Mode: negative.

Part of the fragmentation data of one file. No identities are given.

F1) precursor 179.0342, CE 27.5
59.0125 (6) 71.0125 (9) 85.0282 (6) 87.0075 (28) 99.0075 (7) 134.0363 (6) 135.0441 (100) 136.0474 (7) 161.0446 (18) 179.0343 (17)

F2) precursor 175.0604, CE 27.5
59.0126 (7) 85.0646 (43) 87.0075 (4) 113.0597 (42) 115.0025 (3) 115.0389 (100) 116.0423 (5) 131.0701 (9) 157.0498 (9) 175.0605 (52)

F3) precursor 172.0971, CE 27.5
93.0333 (6) 130.0863 (100) 131.0897 (5) 172.0970 (9)

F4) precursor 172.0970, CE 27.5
93.0333 (14) 130.0863 (100) 131.0899 (5) 172.0967 (11)

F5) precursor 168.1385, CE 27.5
58.0285 (100) 125.0234 (23) 125.9949 (4) 168.1385 (7)

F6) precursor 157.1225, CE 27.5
59.0125 (16) 71.0125 (5) 75.0074 (9) 84.9918 (5) 96.9589 (9) 99.0075 (3) 115.0026 (3) 127.0027 (8) 130.0400 (2) 157.1224 (100)

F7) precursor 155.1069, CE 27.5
58.0284 (4) 73.0282 (9) 83.0126 (4) 84.0442 (8) 93.0332 (4) 96.0080 (8) 129.0447 (6) 137.0961 (4) 140.0104 (4) 155.1068 (100)

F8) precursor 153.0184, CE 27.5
65.0019 (93) 95.0126 (18) 97.0283 (100) 98.0314 (4) 109.0283 (11) 109.9996 (4) 120.9919 (4) 125.0234 (5) 139.0026 (7) 153.0184 (26)

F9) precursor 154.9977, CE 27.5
55.0176 (100) 68.0242 (6) 71.0126 (18) 83.0126 (53) 93.0332 (14) 111.0075 (8) 114.0549 (6) 127.0026 (21) 137.0232 (10) 154.9977 (65)

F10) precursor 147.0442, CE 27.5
59.0125 (35) 61.9870 (49) 65.0132 (79) 71.0125 (35) 72.9918 (92) 75.0075 (66) 105.0446 (64) 106.0399 (66) 121.0396 (35) 147.0442 (100)

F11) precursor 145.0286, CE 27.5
65.0132 (3) 117.0335 (100) 118.0389 (12) 119.0239 (4) 145.0286 (37)

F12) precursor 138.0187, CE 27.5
108.0205 (80) 109.0239 (5) 138.0187 (100)

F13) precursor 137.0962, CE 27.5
69.0332 (4) 93.0333 (100) 94.0365 (6) 108.0204 (8) 109.0284 (7) 137.0960 (8)

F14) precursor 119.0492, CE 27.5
50.0022 (5) 65.0132 (10) 65.9971 (10) 77.0131 (4) 79.9560 (21) 91.0288 (6) 92.0130 (7) 93.0083 (5) 93.0333 (6) 119.0491 (100)

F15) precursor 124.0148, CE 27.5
65.0018 (11) 69.0333 (28) 82.0282 (10) 82.0398 (10) 83.0126 (9) 94.0288 (8) 95.0125 (12) 96.0158 (10) 97.0282 (27) 124.0158 (100)

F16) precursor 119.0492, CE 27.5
65.0132 (2) 65.9972 (1) 77.0133 (1) 79.9561 (3) 91.0289 (1) 91.0539 (1) 92.0128 (1) 92.0240 (1) 93.0332 (4) 119.0491 (100)

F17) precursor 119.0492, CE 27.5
50.0023 (2) 65.0132 (6) 65.9973 (4) 77.0132 (2) 79.9561 (3) 91.0290 (4) 92.0129 (3) 92.0242 (2) 93.0332 (4) 119.0491 (100)

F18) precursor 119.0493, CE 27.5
50.0023 (3) 65.0132 (7) 65.9972 (6) 68.0129 (2) 79.9562 (3) 91.0289 (5) 92.0130 (5) 93.0083 (3) 93.0333 (4) 119.0491 (100)

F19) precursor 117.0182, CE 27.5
73.0282 (100) 74.0314 (4) 99.0075 (9) 117.0182 (12)

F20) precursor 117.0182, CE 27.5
73.0282 (100) 74.0316 (3) 99.0076 (9) 99.9246 (5) 117.0182 (14)

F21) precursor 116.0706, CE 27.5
71.0124 (3) 73.0281 (100) 89.0133 (3) 99.0076 (10) 116.0705 (42)

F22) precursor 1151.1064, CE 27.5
214.9981 (20) 242.9930 (22) 245.0088 (30) 270.9883 (56) 273.0038 (41) 275.0195 (23) 298.9833 (70) 299.9909 (76) 300.9987 (100) 964.0811 (29)

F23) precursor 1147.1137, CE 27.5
245.0088 (12) 270.9884 (19) 273.0038 (17) 275.0196 (12) 298.9834 (24) 299.9909 (23) 300.9987 (100) 933.0642 (23) 964.0822 (11) 965.0896 (29)

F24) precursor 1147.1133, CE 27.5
245.0088 (12) 270.9884 (19) 273.0038 (17) 275.0197 (13) 298.9834 (26) 299.9909 (25) 300.9988 (100) 933.0634 (22) 964.0819 (10) 965.0899 (30)

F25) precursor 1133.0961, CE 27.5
217.0136 (10) 229.0137 (10) 245.0088 (17) 270.9883 (31) 273.0039 (23) 275.0196 (15) 298.9831 (41) 299.9908 (25) 300.9987 (100) 933.0644 (27)

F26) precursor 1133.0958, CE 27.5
229.0136 (11) 242.9930 (11) 245.0087 (16) 270.9883 (32) 273.0039 (23) 275.0194 (12) 298.9832 (41) 299.9906 (18) 300.9987 (100) 933.0632 (33)

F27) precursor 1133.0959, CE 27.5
217.0136 (9) 245.0087 (16) 270.9883 (26) 273.0039 (23) 275.0195 (13) 298.9832 (33) 299.9908 (23) 300.9986 (100) 933.0632 (46) 951.0735 (13)

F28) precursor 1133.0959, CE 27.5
229.0136 (9) 245.0088 (16) 270.9883 (24) 273.0039 (21) 275.0195 (13) 298.9832 (30) 299.9906 (16) 300.9987 (100) 933.0634 (46) 951.0736 (14)

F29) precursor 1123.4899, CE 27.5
78.9577 (59) 96.9685 (5) 152.9949 (95) 171.0055 (26) 227.0322 (4) 245.0429 (100) 253.2171 (40) 481.2571 (97) 482.2603 (5) 1123.4899 (18)

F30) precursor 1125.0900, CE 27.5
95.0126 (8) 229.0138 (10) 245.0087 (11) 270.9882 (15) 273.0040 (14) 275.0201 (16) 298.9832 (21) 299.9904 (10) 300.9989 (100) 316.9936 (94)

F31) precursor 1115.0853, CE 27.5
217.0137 (20) 245.0088 (25) 270.9885 (32) 273.0040 (29) 285.0039 (25) 298.9836 (37) 300.9989 (52) 450.9941 (63) 1083.0581 (35) 1115.0848 (100)

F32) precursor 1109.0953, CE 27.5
95.0126 (9) 229.0137 (8) 257.0088 (7) 273.0038 (7) 275.0197 (15) 299.9910 (7) 300.9988 (100) 935.0791 (13) 973.0576 (10) 1049.0764 (7)

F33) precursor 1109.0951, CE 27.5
95.0126 (9) 164.9820 (6) 229.0138 (8) 257.0089 (7) 273.0040 (7) 275.0197 (14) 299.9911 (8) 300.9988 (100) 935.0800 (9) 973.0578 (7)

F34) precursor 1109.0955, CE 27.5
95.0126 (9) 229.0135 (9) 245.0086 (7) 257.0089 (7) 275.0197 (13) 299.9910 (9) 300.9988 (100) 935.0798 (14) 973.0577 (11) 1049.0789 (7)

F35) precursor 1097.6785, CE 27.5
78.9578 (6) 279.2328 (100) 280.2361 (5) 504.3098 (77) 505.3129 (6)

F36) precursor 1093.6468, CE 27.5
78.9578 (7) 242.0795 (4) 277.2171 (100) 278.2204 (5) 502.2939 (97) 503.2970 (6) 576.3304 (4)

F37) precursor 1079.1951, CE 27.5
107.0127 (9) 121.0284 (7) 151.0027 (33) 169.0133 (5) 178.9978 (16) 301.0351 (100) 302.0384 (5) 313.0565 (6) 615.0987 (20)

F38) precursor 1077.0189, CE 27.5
98.9898 (25) 182.9749 (16) 198.9699 (23) 245.0087 (17) 270.9884 (35) 273.0040 (20) 298.9832 (38) 300.9988 (100) 965.0352 (40) 995.0457 (26)

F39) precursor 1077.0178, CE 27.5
98.9898 (27) 182.9749 (17) 198.9698 (22) 270.9881 (30) 273.0039 (17) 298.9831 (34) 300.9987 (100) 965.0355 (47) 995.0457 (30) 997.0603 (19)

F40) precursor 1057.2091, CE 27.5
107.0127 (9) 109.0283 (8) 137.0234 (16) 151.0027 (28) 169.0132 (4) 178.9979 (21) 317.0300 (100) 318.0337 (4) 609.1450 (8) 777.1520 (43)

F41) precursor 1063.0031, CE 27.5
98.9898 (41) 126.9849 (23) 198.9701 (24) 245.0087 (17) 270.9883 (48) 273.0040 (21) 298.9832 (47) 300.9988 (100) 965.0360 (38) 981.0297 (17)

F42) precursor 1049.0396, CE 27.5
96.9588 (77) 245.0089 (13) 270.9885 (14) 273.0042 (14) 275.0187 (9) 298.9834 (16) 299.9908 (8) 300.9988 (100) 933.0640 (45) 951.0736 (18)

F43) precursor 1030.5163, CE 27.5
74.0235 (9) 99.0552 (7) 128.0343 (23) 143.0453 (31) 160.0064 (10) 179.0455 (8) 210.0875 (6) 254.0781 (8) 272.0888 (16) 306.0765 (100)

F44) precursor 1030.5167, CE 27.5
74.0234 (10) 99.0552 (8) 128.0343 (23) 143.0452 (30) 160.0065 (9) 179.0455 (7) 210.0879 (7) 254.0778 (9) 272.0886 (15) 306.0764 (100)

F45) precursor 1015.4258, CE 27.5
74.9897 (19) 79.9561 (39) 80.9639 (9) 96.9589 (4) 112.9361 (11) 138.9519 (100) 277.2173 (4) 306.0765 (4) 887.4460 (4) 915.4420 (6)

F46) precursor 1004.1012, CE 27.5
217.0136 (17) 245.0085 (20) 247.0241 (13) 270.9884 (20) 273.0039 (33) 275.0197 (19) 298.9834 (22) 299.9910 (54) 300.9987 (100) 340.0095 (21)
